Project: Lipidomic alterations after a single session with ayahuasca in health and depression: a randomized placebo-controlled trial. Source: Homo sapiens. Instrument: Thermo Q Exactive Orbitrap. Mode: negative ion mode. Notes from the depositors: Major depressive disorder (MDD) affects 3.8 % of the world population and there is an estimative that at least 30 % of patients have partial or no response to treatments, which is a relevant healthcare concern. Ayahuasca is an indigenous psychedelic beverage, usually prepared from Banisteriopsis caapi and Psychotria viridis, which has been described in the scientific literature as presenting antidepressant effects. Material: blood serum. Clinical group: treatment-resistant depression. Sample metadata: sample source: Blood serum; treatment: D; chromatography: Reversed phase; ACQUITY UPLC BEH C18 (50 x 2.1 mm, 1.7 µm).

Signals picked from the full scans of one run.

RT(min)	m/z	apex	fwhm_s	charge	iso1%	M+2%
13.62	422.9355	1.3e5	10	-	-	-
13.62	227.1291	1.3e5	7	-	-	-
13.63	363.2027	2.2e5	7	-	-	-
13.63	443.2283	1.7e5	8	-	-	-
13.63	779.9925	1.5e5	4	-	-	-
13.63	298.2463	1.4e5	5	-	-	-
13.65	487.2908	2.1e5	7	-	-	-
13.65	333.1917	1.7e5	7	-	-	-
13.65	451.0432	1.0e5	6	-	-	-
13.67	531.3168	2.8e5	15	-	-	-
13.67	517.3010	2.4e5	15	-	-	-
13.67	478.2292	2.1e5	4	-	-	-
13.67	201.0158	1.9e5	7	-	-	-
13.67	457.2807	1.8e5	6	-	-	-
13.67	285.0332	1.6e5	8	-	-	-
13.67	503.2493	1.5e5	7	-	-	-
13.67	127.8972	1.5e5	11	-	-	-
13.67	385.0016	1.4e5	5	-	-	-
13.67	459.2238	1.4e5	8	-	-	-
13.68	217.0175	4.4e5	7	-	-	-
13.68	136.8629	3.3e5	16	-	-	-
13.68	125.9002	3.2e5	4	-	-	-
13.68	162.0195	2.3e5	30	-	-	-
13.68	168.9993	1.8e5	11	-	-	-
13.68	477.9856	1.4e5	7	-	-	-
13.68	188.9718	1.3e5	6	-	-	-
13.68	111.0451	1.3e5	10	-	-	-
13.68	186.1131	1.1e5	5	-	-	-
13.69	141.0110	3.8e5	18	-	-	-
13.69	141.0241	1.5e5	10	-	-	-
13.69	627.0174	1.4e5	6	-	-	-
13.69	606.9855	1.3e5	4	-	-	-
13.70	141.0621	1.7e5	9	-	-	-
13.73	141.0089	1.1e5	4	-	-	-
13.74	247.0135	2.7e5	8	-	-	-
13.75	352.9171	4.3e5	6	-	-	-
13.75	174.0019	2.9e5	7	-	-	-
13.75	171.0274	1.5e5	11	-	-	-
13.75	336.9396	1.3e5	3	-	-	-
13.76	358.9343	4.7e5	5	-	-	-
13.76	434.9196	3.4e5	4	-	-	-
13.76	173.0818	3.1e5	8	-	-	-
13.76	117.0193	3.0e5	7	-	-	-
13.76	516.9221	2.1e5	4	-	-	-
13.76	440.9368	1.7e5	4	-	-	-
13.76	260.9537	1.6e5	7	-	-	-
13.78	125.9001	2.4e5	6	-	-	-
13.78	282.9481	1.9e5	4	-	-	-
13.78	213.0155	1.2e5	4	-	-	-
13.78	199.0527	1.1e5	12	-	-	-
13.78	197.0820	9.7e4	4	-	-	-
13.78	251.1481	9.6e4	13	-	-	-
13.79	200.9451	5.2e5	7	-	-	-
13.79	178.9631	3.2e5	7	-	-	-
13.79	178.9506	1.3e5	5	-	-	-
13.79	216.9093	1.2e5	4	-	-	-
13.79	225.7957	1.1e5	11	-	-	-
13.80	197.9631	3.7e5	5	-	-	-
13.80	221.8003	1.2e5	13	-	-	-
13.84	148.9701	2.7e5	10	-	-	-
13.84	214.8327	1.1e5	5	-	-	-
13.85	146.9707	1.2e5	5	-	-	-
